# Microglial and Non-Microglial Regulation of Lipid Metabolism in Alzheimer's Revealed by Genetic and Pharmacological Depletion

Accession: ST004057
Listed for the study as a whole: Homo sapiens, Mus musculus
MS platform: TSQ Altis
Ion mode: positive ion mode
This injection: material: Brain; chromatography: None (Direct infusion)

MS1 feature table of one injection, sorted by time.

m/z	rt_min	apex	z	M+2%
988.4	0.80	2.8e5	-	-
905.8	0.80	2.6e5	-	-
923.1	0.80	2.3e5	-	-
996.9	0.80	2.3e5	-	-
908.3	0.81	2.8e5	-	-
992.5	0.82	2.7e5	1	-
985.0	0.82	2.3e5	-	-
990.5	0.83	3.1e5	-	-
904.8	0.84	3.2e5	-	-
728.0	0.84	3.0e5	-	-
965.7	0.84	2.5e5	-	-
709.2	0.84	3.0e5	-	-
882.2	0.84	2.9e5	-	-
880.3	0.84	2.7e5	-	-
961.0	0.84	2.7e5	-	-
634.1	0.84	2.6e5	-	-
850.8	0.85	3.3e5	-	-
936.3	0.85	3.2e5	-	-
607.9	0.85	3.1e5	-	-
604.2	0.85	3.0e5	-	-
703.4	0.86	3.3e5	1	-
537.7	0.86	3.1e5	-	-
649.8	0.86	3.1e5	-	-
713.2	0.86	2.7e5	-	-
922.2	0.86	2.3e5	-	-
971.7	0.86	2.2e5	-	-
728.8	0.87	3.3e5	-	-
676.7	0.87	3.3e5	-	-
859.9	0.87	3.2e5	-	-
655.4	0.87	3.2e5	-	-
876.1	0.87	2.9e5	-	-
955.1	0.87	2.9e5	-	-
991.5	0.87	2.8e5	-	-
843.0	0.87	2.4e5	-	-
993.4	0.88	2.7e5	1	-
920.1	0.88	2.4e5	-	-
663.0	0.89	3.2e5	-	-
869.0	0.89	3.1e5	-	-
616.0	0.89	3.1e5	-	-
619.8	0.89	2.9e5	-	-
745.9	0.90	3.2e5	-	-
620.6	0.90	3.1e5	-	-
883.5	0.90	3.2e5	-	-
629.0	0.90	2.9e5	-	-
718.4	0.90	2.9e5	-	-
960.7	0.90	2.3e5	-	-
527.9	0.91	3.2e5	-	-
981.5	0.91	3.2e5	-	-
888.3	0.91	3.1e5	-	-
885.8	0.91	3.1e5	-	-
995.5	0.91	3.0e5	-	-
623.9	0.91	2.5e5	-	-
903.3	0.92	3.2e5	-	-
998.5	0.92	3.0e5	-	-
936.1	0.92	2.7e5	-	-
934.8	0.92	2.0e5	-	-
621.4	0.93	3.3e5	-	-
825.1	0.93	2.9e5	-	-
720.5	0.93	2.9e5	-	-
970.3	0.93	2.7e5	-	-
828.0	0.93	2.7e5	-	-
627.8	0.93	2.5e5	-	-
656.3	0.94	3.2e5	-	-
955.6	0.94	3.2e5	-	-
997.8	0.94	3.2e5	-	-
889.2	0.94	3.1e5	-	-
974.6	0.94	3.1e5	-	-
519.6	0.94	3.0e5	-	-
938.6	0.94	3.0e5	-	-
612.8	0.94	3.0e5	-	-
520.5	0.94	2.7e5	-	-
995.0	0.94	2.6e5	-	-
731.8	0.95	3.0e5	-	-
698.1	0.95	2.9e5	-	-
873.7	0.95	2.9e5	-	-
673.8	0.95	2.3e5	-	-
985.3	0.95	2.2e5	-	-
542.7	0.95	3.1e5	-	-
715.7	0.95	2.9e5	-	-
510.7	0.95	2.9e5	-	-
707.9	0.95	2.8e5	-	-
643.1	0.96	3.1e5	-	-
927.3	0.96	2.9e5	-	-
621.0	0.96	2.8e5	-	-
507.9	0.96	2.7e5	-	-
666.0	0.96	2.7e5	-	-
719.9	0.96	2.4e5	-	-
994.0	0.96	2.2e5	-	-
989.4	0.96	2.0e5	-	-
953.7	0.96	1.9e5	-	-
936.6	0.97	3.1e5	-	-
584.6	0.97	3.0e5	-	-
957.9	0.97	2.9e5	-	-
624.4	0.97	2.9e5	-	-
995.9	0.97	2.6e5	-	-
506.9	0.97	2.6e5	-	-
620.0	0.97	2.5e5	-	-
926.1	0.97	2.1e5	-	-
610.1	0.98	3.1e5	-	-
599.9	0.98	2.7e5	-	-
